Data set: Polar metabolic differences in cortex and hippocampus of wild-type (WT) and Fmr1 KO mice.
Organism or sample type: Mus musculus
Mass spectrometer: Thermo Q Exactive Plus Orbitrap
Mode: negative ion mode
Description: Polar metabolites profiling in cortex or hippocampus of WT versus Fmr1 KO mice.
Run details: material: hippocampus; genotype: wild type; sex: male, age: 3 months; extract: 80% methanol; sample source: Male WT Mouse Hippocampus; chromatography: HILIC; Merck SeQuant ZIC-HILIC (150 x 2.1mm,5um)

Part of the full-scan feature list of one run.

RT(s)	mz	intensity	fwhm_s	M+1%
422	151.060	4.9e5	19	-
429	101.023	7.2e5	23	-
432	89.023	7.8e6	7	-
432	383.114	5.1e5	16	16
435	166.053	5.0e5	30	-
436	173.092	5.9e5	19	7
439	89.023	8.2e6	13	-
439	94.979	2.3e6	6	-
442	135.029	1.0e7	23	4
445	111.019	7.2e5	19	-
446	572.080	9.5e6	20	19
446	287.052	9.0e5	17	12
446	76.969	9.0e5	125	-
451	245.043	1.2e7	14	7
451	89.023	8.7e6	10	-
451	94.979	2.3e6	47	-
453	211.001	7.9e5	15	6
461	181.071	1.5e6	19	7
462	106.040	1.0e6	7	-
465	179.055	6.1e5	19	8
465	360.087	7.9e5	23	15
466	89.023	9.5e6	11	-
466	382.550	9.2e5	30	-
468	378.098	1.2e6	21	-
468	766.109	6.8e5	31	-
469	664.118	2.1e6	21	25
469	87.007	1.1e6	9	-
469	195.810	9.1e5	30	-
469	217.048	8.2e5	16	6
470	290.088	9.8e5	15	14
471	88.039	3.1e6	6	-
471	617.205	5.3e5	11	27
472	145.013	1.1e6	9	-
472	85.028	6.7e5	6	-
474	170.045	4.8e5	14	-
475	308.099	1.9e7	14	12
475	87.007	1.3e6	6	4
475	318.096	1.8e6	24	-
475	655.162	1.5e6	10	24
476	197.021	1.4e6	23	6
478	171.005	5.8e6	24	4
478	99.007	2.9e6	14	-
478	129.018	2.3e6	41	7
478	191.019	1.9e6	30	-
478	118.050	1.7e6	10	5
478	111.007	1.6e6	7	8
478	78.958	7.9e5	21	-
478	112.987	7.1e5	13	5
478	112.050	6.8e5	6	-
479	88.039	2.3e7	6	-
479	226.996	2.0e7	24	7
479	275.054	2.0e6	17	10
479	256.095	1.8e6	24	-
479	106.040	1.0e6	6	-
479	85.028	9.1e5	10	-
479	117.018	6.6e5	13	-
479	128.034	6.4e5	8	-
479	239.077	5.0e5	17	12
480	226.012	2.2e6	24	8
481	89.023	1.5e7	10	-
481	147.029	6.7e5	76	-
481	242.080	6.6e6	16	7
481	603.159	2.2e6	15	22
481	424.033	7.3e5	23	15
482	346.056	8.8e7	26	11
482	88.039	5.8e7	8	-
482	173.008	5.3e6	33	7
482	693.119	4.2e6	24	24
482	292.072	3.8e6	16	8
482	99.007	2.8e6	6	6
482	118.050	1.5e6	7	-
482	111.007	1.4e6	4	-
482	263.071	7.9e5	17	10
482	112.987	6.8e5	4	-
482	134.046	5.1e5	7	-
482	96.968	4.9e5	4	-
482	228.009	8.0e5	22	-
484	195.050	2.6e6	14	7
484	202.071	1.1e6	14	8
485	165.040	1.5e6	37	-
485	387.165	4.0e6	14	-
486	89.042	2.1e6	7	-
486	154.061	1.4e6	13	-
486	131.064	1.1e6	8	10
486	128.034	1.1e6	7	-
486	168.035	8.3e5	11	6
488	142.998	9.9e6	27	6
488	208.985	3.8e6	27	8
488	166.038	2.6e6	11	-
488	197.807	1.2e6	30	-
488	160.841	8.6e5	26	-
488	162.838	7.7e5	26	-
488	297.108	6.9e5	8	-
488	199.804	6.1e5	30	-
488	187.097	5.8e5	56	-
488	388.169	5.3e5	13	-
488	124.987	5.0e5	27	-
489	88.039	6.7e7	6	-
489	130.061	2.5e7	17	5
489	89.023	1.6e7	4	-
489	608.195	8.1e5	17	22
491	477.125	7.7e5	16	17
491	346.039	6.0e5	25	-
492	261.132	8.0e5	10	7
492	346.034	6.3e5	25	-
492	88.036	4.9e5	8	-
493	89.042	2.3e6	7	-
493	93.033	1.3e6	16	-
493	154.061	1.2e6	11	-
493	793.173	7.8e5	20	-
493	134.046	6.5e5	11	-
493	283.114	5.3e5	10	10
495	89.023	1.8e7	13	4
495	117.018	8.3e5	23	-
495	76.969	7.1e5	6	-
495	346.073	4.7e5	25	-
496	88.039	5.0e7	6	-
496	112.050	7.6e6	20	5
496	540.054	2.7e6	29	-
496	94.979	1.9e6	7	-
496	129.018	1.6e6	16	-
496	111.008	6.9e5	11	-
496	218.067	6.7e5	20	10
498	662.102	1.6e6	27	27
498	147.029	8.2e5	24	-
499	139.983	5.9e5	13	-
499	319.078	5.4e5	8	11
499	115.002	5.4e5	6	-
499	333.050	1.0e6	8	9
500	145.061	8.5e7	16	0
500	188.056	9.7e6	14	9
500	127.050	9.2e6	14	5
500	128.034	5.9e6	7	-
500	146.064	4.9e6	14	10
500	87.007	1.1e6	8	-
500	231.062	9.4e5	12	11
500	109.039	6.7e5	18	-
500	146.058	6.7e5	14	-
500	126.010	5.3e5	6	-
500	101.071	4.7e5	14	-
501	471.071	6.6e6	10	14
502	79.956	4.6e6	7	-
502	161.045	2.1e6	24	-
502	124.000	8.0e5	18	-
505	130.061	1.9e6	6	-
505	93.033	1.5e6	24	-
505	175.014	7.2e5	15	-
505	165.018	6.6e5	17	-
505	121.028	5.6e5	20	-
506	149.985	1.1e6	6	-
506	131.045	5.0e5	18	-
508	89.023	1.3e7	4	-
508	87.007	4.2e6	7	-
508	102.055	1.2e6	10	-
508	124.051	6.6e5	8	-
508	359.043	1.3e7	13	13
508	358.046	3.4e6	13	-
509	124.001	2.5e6	13	-
509	175.016	1.6e6	11	-
509	130.050	1.5e6	4	-
509	124.020	1.0e6	11	-
509	106.980	8.9e5	18	-
509	124.012	8.6e5	14	-
509	123.994	5.5e5	7	-
509	123.991	4.7e5	10	-
510	249.022	1.4e7	14	-
510	125.009	7.3e6	18	-
510	112.050	3.0e6	13	-
510	94.979	2.3e6	38	-
510	624.066	2.1e6	11	15
510	251.018	1.3e6	14	-
510	351.057	1.2e6	10	13
510	301.043	7.1e5	12	-
510	500.054	7.1e5	11	-
512	124.006	3.2e8	20	0
512	79.956	9.5e6	8	-
512	102.055	3.4e6	4	-
512	78.958	1.4e6	7	-
512	374.037	1.2e6	12	-
512	749.082	1.0e6	11	-
512	113.023	6.2e5	15	-
512	71.012	5.9e5	7	-
512	167.996	5.1e5	15	-
512	874.097	4.9e5	11	-
512	499.052	6.0e6	12	-
513	175.024	2.1e8	17	7
513	115.002	1.1e7	32	-
513	300.040	6.5e6	14	-
513	87.007	5.5e6	8	3
513	125.006	2.8e6	17	-
513	114.018	2.0e6	6	-
513	125.003	1.3e6	20	-
513	271.004	1.0e6	19	7
513	501.047	1.0e6	11	-
513	93.972	8.6e5	15	-
513	81.952	6.6e5	15	-
513	250.026	6.4e5	11	-
513	626.062	4.8e5	11	15
515	149.986	1.7e6	14	-
515	302.035	5.0e5	8	-
